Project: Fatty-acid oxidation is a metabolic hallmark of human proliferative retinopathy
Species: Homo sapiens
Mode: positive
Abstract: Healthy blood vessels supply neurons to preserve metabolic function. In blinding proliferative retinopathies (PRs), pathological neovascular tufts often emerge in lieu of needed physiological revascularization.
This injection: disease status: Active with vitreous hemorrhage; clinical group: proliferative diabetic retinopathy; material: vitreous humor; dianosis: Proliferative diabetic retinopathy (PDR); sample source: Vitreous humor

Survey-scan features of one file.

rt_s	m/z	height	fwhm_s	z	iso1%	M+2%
739	214.084	1.3e5	9	-	-	-
740	125.986	1.4e6	3	-	-	-
745	141.000	1.0e6	2	-	-	-
745	173.081	1.0e5	5	-	-	-
747	217.107	7.7e5	4	-	-	-
747	141.000	1.1e6	8	-	-	-
747	149.023	7.7e5	135	-	-	-
747	84.960	3.8e5	28	-	-	-
748	214.084	1.1e5	7	-	-	-
750	217.107	7.0e5	4	-	-	-
750	173.081	1.0e5	10	-	-	-
752	141.959	1.1e6	70	-	-	-
753	217.107	8.0e5	8	-	-	-
753	214.084	1.4e5	8	-	-	-
755	125.986	1.4e6	8	-	-	-
757	141.000	1.2e6	5	-	-	-
757	216.085	9.0e5	113	-	-	-
758	182.985	1.1e6	43	-	-	-
759	141.959	1.1e6	11	-	-	-
761	217.107	7.3e5	8	-	-	-
761	214.094	1.4e5	15	-	-	-
762	141.000	1.1e6	7	-	-	-
766	214.084	1.4e5	13	-	-	-
768	141.959	1.2e6	5	-	-	-
769	84.960	3.7e5	43	-	-	-
769	214.085	1.2e5	9	-	-	-
770	141.000	1.1e6	14	-	-	-
771	141.959	1.2e6	4	-	-	-
771	217.107	7.4e5	10	-	-	-
775	125.986	1.3e6	5	-	-	-
776	214.085	1.1e5	4	-	-	-
776	141.959	1.3e6	8	-	-	-
778	214.084	1.4e5	11	-	-	-
780	214.085	1.4e5	9	-	-	-
781	125.986	1.3e6	10	-	-	-
782	141.959	1.3e6	8	-	-	-
782	216.085	9.0e5	13	-	-	-
784	217.107	6.8e5	8	-	-	-
786	214.084	1.3e5	8	-	-	-
788	217.107	7.0e5	2	-	-	-
789	125.986	1.2e6	3	-	-	-
791	141.959	1.3e6	5	-	-	-
791	217.107	7.3e5	3	-	-	-
792	214.085	1.4e5	3	-	-	-
793	141.959	1.4e6	3	-	-	-
793	125.986	1.2e6	5	-	-	-
794	217.107	7.4e5	6	-	-	-
795	214.084	1.5e5	8	-	-	-
799	217.107	7.8e5	3	-	-	-
800	216.085	8.6e5	13	-	-	-
800	214.084	1.4e5	11	-	-	-
801	217.107	7.1e5	3	-	-	-
801	173.081	1.1e5	47	-	-	-
803	216.085	8.1e5	5	-	-	-
803	195.102	2.0e5	176	-	-	-
804	141.959	1.4e6	7	-	-	-
804	141.001	1.1e6	5	-	-	-
804	149.023	7.5e5	34	-	-	-
804	217.107	7.3e5	6	-	-	-
804	74.060	4.5e5	256	-	-	-
805	125.986	1.3e6	7	-	-	-
805	173.081	9.9e4	6	-	-	-
807	141.959	1.5e6	5	-	-	-
808	125.986	1.2e6	2	-	-	-
810	217.107	8.1e5	6	-	-	-
810	84.960	3.6e5	41	-	-	-
811	141.000	1.2e6	7	-	-	-
811	216.085	9.0e5	25	-	-	-
811	195.102	2.0e5	55	-	-	-
812	214.084	1.4e5	14	-	-	-
814	125.986	1.2e6	6	-	-	-
816	217.107	7.5e5	6	-	-	-
817	125.986	1.2e6	6	-	-	-
818	173.081	1.0e5	11	-	-	-
821	214.084	1.3e5	7	-	-	-
822	141.000	1.1e6	11	-	-	-
824	125.986	1.2e6	5	-	-	-
826	214.084	1.4e5	15	-	-	-
827	182.985	1.6e6	68	-	-	-
827	141.000	1.2e6	5	-	-	-
829	141.959	1.6e6	4	-	-	-
830	125.986	1.3e6	7	-	-	-
831	144.982	7.0e5	74	-	-	-
831	217.107	8.1e5	6	-	-	-
831	173.081	1.1e5	5	-	-	-
833	141.000	1.1e6	4	-	-	-
833	216.085	8.7e5	85	-	-	-
834	141.959	1.6e6	6	-	-	-
834	214.084	1.6e5	6	-	-	-
836	125.986	1.2e6	4	-	-	-
838	141.959	1.7e6	4	-	-	-
838	125.986	1.2e6	5	-	-	-
838	217.107	7.7e5	9	-	-	-
840	173.081	1.1e5	6	-	-	-
843	141.959	1.7e6	9	-	-	-
844	214.084	1.5e5	12	-	-	-
849	141.000	1.2e6	14	-	-	-
849	217.107	7.6e5	5	-	-	-
850	118.065	7.1e5	39	-	-	-
850	214.084	1.4e5	10	-	-	-
851	217.107	7.3e5	4	-	-	-
851	173.081	1.0e5	15	-	-	-
855	125.986	1.2e6	13	-	-	-
856	217.107	7.2e5	6	-	-	-
856	141.959	1.8e6	14	-	-	-
861	74.060	4.2e5	50	1	4	-
862	214.084	1.5e5	8	-	-	-
863	182.985	1.8e6	39	-	-	-
863	125.986	1.2e6	7	-	-	-
864	217.107	7.3e5	5	-	-	-
867	217.107	7.9e5	3	-	-	-
868	195.102	2.0e5	76	-	-	-
869	214.084	1.4e5	9	-	-	-
871	217.107	6.7e5	4	-	-	-
873	114.091	7.6e5	107	-	-	-
873	173.081	1.0e5	13	-	-	-
874	141.000	1.0e6	5	-	-	-
874	84.960	3.6e5	41	-	-	-
878	118.065	7.0e5	16	-	-	-
879	125.986	1.2e6	12	-	-	-
880	217.107	7.3e5	8	-	-	-
882	214.084	1.4e5	14	-	-	-
883	141.000	1.2e6	7	-	-	-
885	125.986	1.2e6	5	-	-	-
886	141.000	1.1e6	9	-	-	-
887	214.085	1.3e5	11	-	-	-
888	217.107	7.7e5	4	-	-	-
888	138.995	2.5e5	181	-	-	-
891	125.986	1.2e6	5	-	-	-
891	217.107	8.2e5	12	-	-	-
891	173.081	1.1e5	7	-	-	-
892	214.084	1.4e5	8	-	-	-
892	83.060	3.0e5	73	-	-	-
894	118.065	7.5e5	4	-	-	-
895	141.000	1.1e6	3	-	-	-
896	84.960	3.7e5	24	-	-	-
897	173.081	1.1e5	13	-	-	-
902	214.084	1.4e5	17	-	-	-
902	217.107	6.9e5	2	-	-	-
904	144.982	7.7e5	71	-	-	-
904	125.986	1.2e6	8	-	-	-
905	217.107	7.2e5	4	-	-	-
906	141.000	1.1e6	10	-	-	-
906	118.065	7.2e5	56	-	-	-
909	141.000	1.0e6	5	-	-	-
911	125.986	1.2e6	6	-	-	-
911	217.107	7.4e5	4	-	-	-
913	125.986	1.2e6	4	-	-	-
914	141.001	1.1e6	14	-	-	-
914	144.982	7.4e5	10	-	-	-
917	173.081	9.9e4	2	-	-	-
919	214.084	1.5e5	13	-	-	-
920	125.986	1.2e6	4	-	-	-
920	74.060	3.7e5	29	-	-	-
921	173.081	1.0e5	15	-	-	-
922	214.084	1.3e5	6	-	-	-
922	125.986	1.1e6	4	-	-	-
924	217.107	7.4e5	7	-	-	-
928	125.986	1.2e6	13	-	-	-
931	217.107	7.2e5	4	-	-	-
931	214.085	1.4e5	12	-	-	-
935	217.107	7.4e5	4	-	-	-
935	214.084	1.2e5	5	-	-	-
937	114.091	7.6e5	22	-	-	-
939	141.000	1.2e6	17	-	-	-
939	173.081	1.0e5	9	-	-	-
940	216.085	8.8e5	36	-	-	-
940	74.060	4.0e5	18	-	-	-
940	214.084	1.3e5	10	-	-	-
941	217.107	7.8e5	5	-	-	-
941	84.960	3.6e5	32	-	-	-
943	214.084	1.2e5	9	-	-	-
943	141.000	1.1e6	4	-	-	-
946	84.960	3.6e5	17	-	-	-
947	214.084	1.6e5	8	-	-	-
947	125.986	1.2e6	5	-	-	-
948	141.000	1.1e6	3	-	-	-
949	217.107	6.9e5	6	-	-	-
952	125.986	1.2e6	11	-	-	-
